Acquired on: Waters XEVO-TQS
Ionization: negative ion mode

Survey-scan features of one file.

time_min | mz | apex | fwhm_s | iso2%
9.53 | 420.599 | 1.5e6 | 26 | -
9.57 | 478.979 | 1.5e6 | 21 | -
9.57 | 136.168 | 8.7e5 | 32 | -
9.62 | 141.033 | 2.1e6 | 92 | -
9.66 | 115.232 | 1.5e6 | 16 | -
9.66 | 293.337 | 1.3e6 | 21 | -
9.66 | 156.783 | 9.2e5 | 13 | -
9.71 | 293.209 | 2.0e6 | 92 | -
9.71 | 114.784 | 1.7e6 | 29 | -
9.71 | 117.025 | 1.5e6 | 45 | -
9.71 | 399.219 | 1.3e6 | 29 | -
9.71 | 293.273 | 9.6e5 | 21 | -
9.71 | 135.655 | 8.4e5 | 29 | -
9.71 | 292.825 | 8.1e5 | 24 | -
9.75 | 117.217 | 1.7e6 | 29 | -
9.75 | 265.425 | 1.6e6 | 61 | -
9.75 | 248.972 | 1.4e6 | 21 | -
9.75 | 339.237 | 1.3e6 | 24 | -
9.79 | 399.027 | 1.7e6 | 71 | -
9.79 | 179.767 | 1.7e6 | 24 | -
9.79 | 165.042 | 1.5e6 | 18 | -
9.79 | 398.835 | 9.8e5 | 45 | -
9.84 | 339.429 | 1.7e6 | 24 | -
9.84 | 339.109 | 1.5e6 | 40 | -
9.84 | 284.566 | 1.1e6 | 32 | -
9.84 | 281.301 | 1.1e6 | 18 | -
9.88 | 241.098 | 9.6e5 | 13 | -
9.93 | 136.104 | 1.7e6 | 45 | -
9.93 | 339.301 | 1.7e6 | 29 | -
9.93 | 695.140 | 1.4e6 | 18 | -
9.97 | 179.639 | 1.5e6 | 37 | -
9.97 | 216.963 | 1.4e6 | 69 | -
9.97 | 157.039 | 1.1e6 | 21 | -
9.97 | 338.725 | 1.0e6 | 29 | -
10.01 | 499.143 | 2.3e6 | 21 | -
10.01 | 266.897 | 2.2e6 | 76 | -
10.01 | 339.173 | 1.9e6 | 66 | -
10.01 | 421.432 | 1.8e6 | 32 | -
10.01 | 179.575 | 1.7e6 | 63 | -
10.01 | 157.103 | 1.3e6 | 18 | -
